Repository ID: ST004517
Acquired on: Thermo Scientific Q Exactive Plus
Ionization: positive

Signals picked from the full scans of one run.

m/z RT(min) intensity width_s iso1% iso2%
168.0098 0.69 5.4e5 3 - -
161.1282 0.70 2.8e6 4 - -
227.1073 0.70 1.3e6 3 - -
204.1340 0.70 9.0e5 3 - -
112.1118 0.70 5.8e5 7 - -
159.1126 0.71 4.2e6 2 - -
331.1345 0.71 3.8e6 2 - -
137.0757 0.71 3.8e6 3 - -
114.0730 0.71 3.2e6 2 - -
97.0283 0.71 2.8e6 4 - -
163.1074 0.71 2.6e6 3 - -
201.0716 0.71 2.1e6 2 - -
279.1545 0.71 2.0e6 2 - -
291.1545 0.71 1.9e6 2 - -
98.0963 0.71 1.8e6 2 - -
115.0388 0.71 1.7e6 2 - -
262.1395 0.71 1.5e6 2 - -
112.0755 0.71 1.4e6 3 - -
142.0860 0.71 1.3e6 3 - -
145.0970 0.71 1.3e6 3 - -
90.0624 0.71 1.2e6 2 - -
155.0861 0.71 1.2e6 2 - -
131.5732 0.71 9.0e5 2 - -
453.2066 0.71 7.8e5 2 - -
102.0911 0.71 7.3e5 5 - -
175.1439 0.72 2.8e6 3 - -
171.0528 0.72 2.4e6 3 - -
224.1318 0.72 8.0e5 4 - -
194.0324 0.74 2.4e6 3 - -
84.9113 0.74 2.1e6 3 - -
151.9507 0.75 2.9e6 4 - -
260.1965 0.75 2.7e6 2 - -
152.0704 0.75 1.8e6 4 - -
303.1546 0.75 1.3e6 3 - -
191.5894 0.75 1.1e6 3 - -
224.6054 0.75 7.9e5 4 - -
144.1256 0.76 4.1e6 3 - -
319.1606 0.76 3.9e6 6 12 -
122.5862 0.76 2.1e6 4 - -
241.0307 0.76 1.7e6 4 - -
99.5835 0.76 1.5e6 4 - -
336.1393 0.76 1.0e6 4 - -
205.1544 0.76 8.0e5 5 - -
466.2132 0.76 7.9e5 4 - -
194.6073 0.76 6.5e5 2 - -
160.0839 0.76 4.7e5 5 - -
191.0658 0.77 2.1e6 3 - -
203.1389 0.77 1.9e6 4 - -
126.0217 0.77 1.7e6 3 - -
208.1176 0.77 1.6e6 3 - -
105.0677 0.77 1.5e6 4 - -
309.1288 0.77 1.2e6 3 - -
293.1702 0.77 1.2e6 4 - -
238.1546 0.77 1.0e6 3 - -
113.5866 0.77 9.5e5 4 - -
238.0916 0.77 6.8e5 3 - -
170.0921 0.77 6.4e5 5 - -
303.1656 0.77 5.3e5 4 - -
204.0975 0.78 3.2e6 4 - -
177.0867 0.78 2.7e6 3 - -
319.1496 0.78 2.5e6 3 - -
131.5420 0.78 2.4e6 2 - -
114.0547 0.78 2.3e6 3 - -
213.1229 0.78 2.3e6 3 - -
149.0574 0.78 2.2e6 2 - -
435.1257 0.78 1.4e6 3 - -
259.1396 0.78 1.4e6 4 - -
262.1029 0.78 1.3e6 4 - -
136.5893 0.78 1.2e6 3 - -
101.0708 0.78 1.2e6 4 - -
270.1178 0.78 1.2e6 6 - -
239.0579 0.78 1.2e6 3 - -
194.1020 0.78 1.1e6 4 - -
98.0599 0.78 1.1e6 7 - -
234.1080 0.78 1.1e6 3 - -
1031.3028 0.78 9.9e5 4 - -
478.1760 0.78 9.2e5 3 - -
220.1175 0.78 9.0e5 3 - -
112.0867 0.78 8.8e5 3 - -
406.2174 0.78 8.2e5 2 - -
261.1804 0.78 7.3e5 3 - -
1140.3989 0.78 7.0e5 3 - -
173.0553 0.78 6.2e5 3 - -
482.1970 0.78 6.2e5 4 - -
333.1762 0.78 5.6e5 4 - -
294.1289 0.78 4.8e5 3 - -
198.0968 0.79 3.3e6 4 - -
816.2958 0.79 3.3e6 4 29 -
707.1991 0.79 3.0e6 3 - -
239.1386 0.79 2.4e6 6 - -
117.1020 0.79 2.4e6 2 - -
543.1307 0.79 2.3e6 4 - -
139.5307 0.79 2.3e6 3 - -
438.1709 0.79 2.2e6 3 - -
187.0709 0.79 2.2e6 4 - -
266.1229 0.79 2.2e6 3 - -
367.1204 0.79 2.2e6 3 - -
529.1727 0.79 1.9e6 3 - -
270.1807 0.79 1.9e6 4 - -
978.3478 0.79 1.7e6 4 - -
869.2515 0.79 1.5e6 3 - -
301.1502 0.79 1.4e6 6 - -
691.2253 0.79 1.3e6 3 - -
464.1967 0.79 1.2e6 3 - -
432.1704 0.79 1.1e6 5 - -
180.0863 0.79 1.1e6 6 - -
252.1074 0.79 1.1e6 3 - -
462.1804 0.79 1.0e6 4 - -
705.1831 0.79 1.0e6 4 - -
221.1128 0.79 9.4e5 3 - -
288.0740 0.79 8.8e5 4 - -
853.2772 0.79 8.5e5 3 - -
976.3316 0.79 8.2e5 3 - -
192.0862 0.79 7.8e5 6 - -
122.5366 0.79 7.1e5 3 - -
391.1813 0.79 5.2e5 7 - -
160.0602 0.79 4.9e5 4 - -
235.0920 0.81 4.2e6 3 - -
249.1077 0.81 4.1e6 3 - -
293.0973 0.81 4.1e6 3 - -
507.1905 0.81 4.0e6 4 - -
199.6049 0.81 3.5e6 6 17 -
208.6103 0.81 3.3e6 4 - -
652.2278 0.81 2.7e6 4 - -
669.2430 0.81 2.6e6 4 - -
345.1384 0.81 1.9e6 4 - -
178.0707 0.81 1.5e6 4 - -
248.1238 0.81 1.4e6 5 - -
292.1021 0.81 1.4e6 5 - -
220.0812 0.81 1.3e6 4 - -
234.0970 0.81 1.1e6 6 - -
273.1077 0.81 1.0e6 4 - -
476.1598 0.81 9.9e5 4 - -
638.2121 0.81 8.8e5 4 - -
596.2382 0.81 6.7e5 3 - -
867.2360 0.81 4.9e5 3 - -
369.1496 0.82 4.1e6 4 - -
277.0890 0.82 3.5e6 3 - -
337.1599 0.82 3.4e6 4 - -
374.1649 0.82 3.3e6 3 - -
388.1441 0.82 3.0e6 4 - -
360.1492 0.82 2.9e6 4 - -
144.0652 0.82 2.8e6 5 - -
455.1150 0.82 2.5e6 3 - -
831.2955 0.82 1.9e6 4 55 -
522.2013 0.82 1.9e6 4 - -
249.1441 0.82 1.7e6 5 - -
814.2804 0.82 1.4e6 4 - -
993.3480 0.82 1.3e6 5 - -
384.1492 0.82 1.0e6 4 - -
191.1022 0.82 9.6e5 4 - -
200.0912 0.82 7.6e5 4 - -
417.1593 0.83 4.1e6 4 - -
219.0972 0.83 3.6e6 4 - -
97.0283 0.83 3.0e6 6 - -
246.1081 0.83 2.9e6 4 - -
83.0492 0.83 2.5e6 3 - -
564.2122 0.83 2.2e6 3 - -
320.1446 0.83 2.1e6 4 - -
201.0866 0.83 2.0e6 4 - -
370.1705 0.83 1.9e6 4 - -
219.0861 0.83 1.3e6 4 - -
126.0546 0.83 1.2e6 5 - -
165.0756 0.83 9.1e5 10 - -
140.0702 0.83 7.8e5 5 - -
271.0807 0.83 6.8e5 4 - -
324.1283 0.83 6.1e5 9 - -
400.1442 0.83 5.6e5 4 - -
316.1497 0.84 4.1e6 2 - -
290.1230 0.84 4.0e6 4 - -
195.1125 0.84 3.6e6 2 - -
119.0833 0.84 3.5e6 2 - -
102.0912 0.84 3.3e6 3 - -
268.1035 0.84 3.3e6 4 - -
146.1537 0.84 3.2e6 2 - -
85.0284 0.84 3.2e6 6 - -
158.0810 0.84 3.1e6 3 - -
258.1082 0.84 3.0e6 4 - -
218.1022 0.84 3.0e6 4 - -
213.1231 0.84 2.9e6 4 - -
472.1650 0.84 2.7e6 4 - -
248.1127 0.84 2.6e6 4 - -
250.1283 0.84 2.6e6 4 - -
321.1287 0.84 2.6e6 2 - -
216.0977 0.84 2.5e6 4 - -
81.0448 0.84 2.4e6 2 - -
226.0820 0.84 2.4e6 2 - -
226.1184 0.84 2.4e6 4 - -
302.1341 0.84 2.3e6 4 - -
444.2074 0.84 2.2e6 2 - -
144.1016 0.84 2.2e6 5 - -
127.0388 0.84 2.1e6 6 - -
280.1385 0.84 2.1e6 4 - -
188.0915 0.84 2.0e6 4 - -
487.1645 0.84 2.0e6 4 - -
282.1187 0.84 1.9e6 3 - -
414.1599 0.84 1.8e6 4 - -
158.0921 0.84 1.8e6 4 - -
334.1602 0.84 1.8e6 5 - -
260.1237 0.84 1.7e6 3 - -
